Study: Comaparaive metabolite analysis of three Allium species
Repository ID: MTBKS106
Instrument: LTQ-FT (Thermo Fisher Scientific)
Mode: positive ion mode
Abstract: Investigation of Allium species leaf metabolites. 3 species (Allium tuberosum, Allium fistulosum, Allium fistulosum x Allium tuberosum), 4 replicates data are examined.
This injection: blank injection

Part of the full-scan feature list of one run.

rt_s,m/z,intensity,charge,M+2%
301,269.948,1.8e4,-,-
301,579.272,1.5e4,-,-
301,609.220,1.4e4,-,-
301,810.810,9.7e3,2,-
301,609.332,8.9e3,-,-
301,378.028,8.2e3,-,-
303,313.992,3.3e4,-,-
303,607.266,1.8e4,-,-
304,267.952,5.1e4,-,-
304,810.506,7.0e3,-,-
306,309.979,4.1e3,-,-
309,1139.657,4.6e4,-,-
309,236.184,4.3e4,-,-
309,380.033,4.0e4,-,-
309,235.182,3.4e4,-,-
309,553.931,3.0e4,-,-
309,1101.667,2.6e4,1,-
309,548.270,2.2e4,-,-
309,541.282,2.2e4,-,-
309,829.374,2.0e4,-,-
309,810.478,1.7e4,3,-
309,553.254,1.7e4,-,-
309,810.307,1.6e4,-,-
309,821.900,1.5e4,-,-
309,1362.766,1.3e4,-,-
309,540.605,1.3e4,-,-
309,810.283,1.2e4,-,-
309,609.220,1.2e4,-,-
309,818.398,1.1e4,-,-
309,811.958,6.9e3,-,-
309,570.819,6.8e3,-,-
309,310.997,6.1e3,-,-
310,810.296,1.4e4,2,-
310,812.995,6.9e3,-,-
311,359.749,1.5e4,-,-
313,307.994,2.5e4,1,-
313,820.403,1.7e4,-,-
313,1254.537,1.7e4,-,-
313,236.178,5.1e3,-,-
314,819.418,2.5e4,-,-
314,1218.518,2.1e4,-,-
314,641.272,2.1e4,-,-
314,811.877,1.8e4,-,-
314,986.312,1.5e4,-,-
314,810.482,1.3e4,3,-
314,378.040,1.1e4,-,-
314,1123.717,1.1e4,-,-
314,307.989,9.2e3,-,-
316,1102.737,7.8e3,-,-
316,1101.770,7.1e3,-,-
319,810.283,5.0e3,-,-
320,985.320,5.5e3,-,-
322,235.178,3.1e4,-,-
322,307.997,3.0e4,-,-
322,311.991,2.3e4,-,-
323,310.004,1.1e4,-,-
323,609.328,3.9e3,-,-
325,540.938,8.0e3,-,-
325,539.611,6.5e3,-,-
326,1115.522,7.6e3,-,-
326,609.203,6.4e3,-,-
326,570.309,5.7e3,-,-
326,812.447,4.9e3,-,-
328,376.032,7.7e3,-,-
328,609.189,4.0e3,-,-
329,380.033,2.9e4,-,-
329,415.700,1.0e4,-,-
331,609.230,9.3e3,-,-
331,818.900,8.3e3,-,-
332,553.254,1.5e4,-,-
332,378.029,6.6e3,-,-
333,268.954,7.0e3,-,-
333,311.005,3.9e3,-,-
335,829.374,1.5e4,-,-
335,810.270,1.0e4,-,-
336,821.910,1.3e4,-,-
338,267.953,6.8e3,-,-
341,822.413,6.5e3,-,-
341,308.998,5.7e3,-,-
342,1101.667,2.6e4,1,-
342,553.932,2.5e4,-,-
342,1080.223,1.8e4,1,-
342,379.039,1.7e4,-,-
342,811.941,1.4e4,-,-
342,540.605,6.8e3,3,-
342,829.854,6.7e3,-,-
344,415.198,2.0e4,-,-
344,834.411,1.9e4,-,-
345,1124.651,1.5e4,1,-
347,380.033,3.2e4,1,-
348,626.281,7.4e3,-,-
348,1116.561,6.9e3,-,-
348,829.913,6.0e3,-,-
348,611.341,5.3e3,-,-
350,540.613,4.8e4,3,-
350,811.439,4.7e4,-,-
350,236.184,4.6e4,-,-
350,313.992,2.7e4,-,-
350,834.910,2.5e4,-,-
350,810.473,2.4e4,2,-
